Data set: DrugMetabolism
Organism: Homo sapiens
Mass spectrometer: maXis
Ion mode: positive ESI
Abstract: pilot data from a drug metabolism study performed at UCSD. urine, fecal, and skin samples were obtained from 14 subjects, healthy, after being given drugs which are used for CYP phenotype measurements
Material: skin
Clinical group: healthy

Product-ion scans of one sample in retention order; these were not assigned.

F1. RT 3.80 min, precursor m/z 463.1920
133.097 417
143.104 255
149.127 255
243.085 547
243.183 245
275.162 240
280.258 323
341.154 302
347.098 365
443.316 266
460.229 349
460.273 375
460.329 495
461.183 615
461.256 1744
461.286 1203
461.332 422
463.192 10000

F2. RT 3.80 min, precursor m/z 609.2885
125.092 585
209.079 499
210.114 516
229.140 430
275.125 387
337.102 654
365.139 722
397.208 533
407.203 516
421.179 464
437.206 404
493.269 464
549.226 877
606.274 439
606.338 765
606.411 507
607.308 1599
609.286 10000

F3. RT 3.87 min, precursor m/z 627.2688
130.014 786
213.042 755
227.106 724
227.128 1910
319.211 832
439.164 1571
441.259 1002
454.223 724
555.339 863
607.344 1017
611.312 1187
624.040 4175
624.353 1202
625.032 1649
625.227 986
625.313 3713
625.360 1617
627.268 10000

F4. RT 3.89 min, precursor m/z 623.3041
245.936 531
455.987 745
477.987 1096
540.005 2912
541.005 572
558.015 1074
620.375 619
621.318 996
621.362 986
621.408 1561
623.302 10000

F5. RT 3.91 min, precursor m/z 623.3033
393.970 745
413.975 505
435.201 563
455.986 497
475.996 605
477.986 703
540.006 2427
558.013 831
621.320 753
621.412 2624
623.303 10000

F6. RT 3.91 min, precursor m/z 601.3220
117.087 980
171.099 989
175.129 912
189.113 941
227.125 5410
228.129 1296
365.137 1422
366.136 961
389.191 903
397.222 2430
413.216 6294
414.216 2546
415.228 2334
583.307 6753
584.321 2507
597.320 894
598.330 10000
599.331 3738

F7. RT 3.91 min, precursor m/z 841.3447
283.151 237
339.193 547
340.198 279
399.222 403
527.293 248
541.241 284
661.292 372
677.391 279
721.305 739
722.310 274
771.553 289
781.328 1683
782.329 862
837.436 558
837.508 243
839.407 522
839.464 470
841.345 10000

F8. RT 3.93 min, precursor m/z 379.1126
121.096 313
123.035 274
125.089 343
149.132 264
151.110 255
157.097 235
167.091 235
195.127 352
200.141 274
207.137 304
215.137 235
245.194 352
267.114 431
291.113 255
319.189 568
345.209 402
377.226 1156
379.114 10000

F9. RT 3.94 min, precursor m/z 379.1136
135.079 589
151.117 622
181.100 573
209.117 802
214.183 556
221.146 524
223.126 720
233.156 753
247.132 1768
265.147 933
297.145 687
305.176 704
333.202 671
345.245 540
377.184 573
377.227 2340
377.258 720
379.112 10000

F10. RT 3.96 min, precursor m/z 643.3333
139.070 934
213.110 1154
214.118 1044
227.125 5439
245.068 1172
333.199 2527
337.114 1318
383.210 1465
384.210 1007
403.211 1025
453.183 3149
455.221 1941
469.241 1593
471.193 1538
625.334 1007
626.316 989
640.339 3369
641.280 10000

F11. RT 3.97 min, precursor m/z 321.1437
97.094 1428
121.091 1461
125.092 942
151.075 942
153.103 1234
171.098 3052
195.123 974
209.039 1039
227.058 2078
242.086 1039
245.067 5391
249.068 974
263.081 10000
303.190 1396
305.176 1721
312.131 1104
319.186 3733
321.143 3994

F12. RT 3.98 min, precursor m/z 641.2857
207.135 924
225.107 943
227.124 3345
301.100 1072
316.136 1053
390.212 850
397.155 1017
407.234 832
453.182 3660
453.243 1387
471.184 1423
483.256 906
483.311 1091
638.326 1442
638.352 1534
638.417 1091
639.337 2698
641.284 10000

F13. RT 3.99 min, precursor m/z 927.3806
184.073 321
365.201 177
438.196 213
445.226 197
507.224 229
561.333 221
567.253 193
599.301 201
612.264 181
807.339 462
808.357 285
867.369 1226
868.375 378
923.438 185
923.548 330
924.548 209
925.531 273
927.384 10000

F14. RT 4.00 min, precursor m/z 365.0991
99.075 1863
123.081 1454
151.114 1863
180.986 10000
211.088 1727
219.176 1454
245.107 1681
249.119 1772
272.156 1454
296.142 1409
307.239 1681
311.131 2407
347.220 2090
349.229 1454
359.676 1727
363.177 1863
363.216 5725
363.274 2136

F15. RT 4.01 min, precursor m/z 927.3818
211.102 165
268.253 234
367.193 172
371.330 290
437.193 315
507.250 190
509.224 374
611.311 225
627.278 349
687.290 256
807.342 477
809.341 193
867.360 1572
868.372 580
869.368 228
923.492 225
925.525 197
927.385 10000

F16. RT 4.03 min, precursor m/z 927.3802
365.212 224
371.335 171
425.242 211
553.264 174
611.282 198
627.315 255
663.280 161
747.314 171
748.323 291
807.330 724
808.354 251
867.364 1356
868.362 821
872.220 194
923.473 191
923.568 204
925.553 235
927.384 10000

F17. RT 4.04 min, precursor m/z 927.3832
227.125 236
389.190 227
568.253 202
611.318 252
612.298 265
613.331 273
627.270 299
633.264 219
687.297 252
747.338 278
807.331 652
867.367 1536
868.357 640
869.374 248
923.438 223
923.489 257
925.485 223
927.384 10000

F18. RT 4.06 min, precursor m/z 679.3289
333.204 621
335.219 1292
336.220 760
337.102 4255
337.241 731
338.112 961
365.135 10000
365.233 981
366.139 2393
367.206 671
369.172 671
381.128 961
451.251 571
676.368 630
676.416 651
677.301 841
677.382 2352
679.329 7568

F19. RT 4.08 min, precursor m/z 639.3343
231.126 396
322.114 567
323.223 396
331.191 414
335.212 702
337.103 747
338.100 468
447.277 396
451.237 765
581.266 414
619.399 423
635.459 513
636.344 441
636.381 720
636.434 549
637.325 1593
637.396 1080
639.336 10000

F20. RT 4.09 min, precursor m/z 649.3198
333.216 401
335.219 10000
336.223 1788
337.104 9688
337.187 401
337.233 457
338.109 2556
339.253 417
461.214 417
646.360 401
647.284 451
647.361 1304
649.320 4866

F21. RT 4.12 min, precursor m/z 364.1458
127.071 4287
157.099 4429
172.124 4142
201.059 4429
209.155 4858
237.113 4287
249.143 10000
276.123 4716
277.142 4571
285.158 5000
310.217 4716
328.214 4571
341.137 5571
344.251 6146
345.249 5287
347.222 6146
362.224 4287
362.308 4716

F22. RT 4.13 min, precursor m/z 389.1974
123.076 624
127.109 648
136.921 543
161.088 693
201.145 2139
225.146 543
243.112 901
245.136 648
305.112 879
341.134 3167
342.134 486
359.141 2242
369.223 1006
371.238 936
377.155 671
387.242 659
387.273 705
389.194 10000

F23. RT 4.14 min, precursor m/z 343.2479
97.096 964
105.030 2524
125.083 847
127.108 1229
149.056 5996
163.073 10000
164.076 1412
177.096 581
235.244 598
239.000 847
257.140 615
265.010 648
283.025 1976
285.034 615
327.228 930
327.251 814
341.219 698
343.248 1777

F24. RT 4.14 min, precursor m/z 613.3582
149.056 1439
171.097 1746
209.108 1226
227.126 10000
283.156 2524
329.209 1298
338.103 1250
369.227 1792
387.235 7148
425.248 2878
426.244 1816
453.253 6040
595.352 4080
596.355 1769
610.353 2123
611.305 2666
611.374 1226
613.359 1439

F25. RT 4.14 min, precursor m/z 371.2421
83.066 494
127.107 898
141.088 464
149.056 10000
163.069 479
187.117 479
189.111 1018
195.064 629
223.156 464
277.214 853
324.321 3398
325.171 479
333.245 718
345.051 509
351.211 629
369.263 494
369.379 3892
371.239 3699

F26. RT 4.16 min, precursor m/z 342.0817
105.028 8086
106.032 491
149.056 10000
150.059 652
163.072 2269
212.983 854
220.987 517
239.000 1340
239.998 429
265.012 1967
281.025 692
283.025 8047
284.026 885
285.028 1222
340.114 833
342.078 1323

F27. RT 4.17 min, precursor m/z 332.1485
105.028 687
149.056 10000
150.059 944

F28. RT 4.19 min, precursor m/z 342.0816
105.028 7739
106.034 1163
149.055 9595
150.060 1321
163.072 4341
212.984 480
238.996 969
265.010 1681
266.016 628
267.012 665
283.024 10000
284.030 1718
285.025 1182
306.251 434
323.260 434
340.113 1412
340.257 1542
342.083 840

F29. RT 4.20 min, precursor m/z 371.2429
123.073 170
125.091 1006
127.107 970
131.079 190
149.055 950
171.098 1196
189.109 1342
201.103 170
227.126 574
228.127 178
299.101 202
319.106 291
324.326 1055
333.278 251
369.258 311
369.340 255
369.386 1621
371.242 10000

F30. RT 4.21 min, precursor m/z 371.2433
95.083 588
107.079 573
125.093 1346
127.106 1780
149.055 1053
153.090 573
171.097 851
189.107 1471
209.055 789
229.075 526
293.209 573
324.325 3420
335.310 666
354.184 650
369.295 542
369.329 619
369.381 3252
371.238 10000
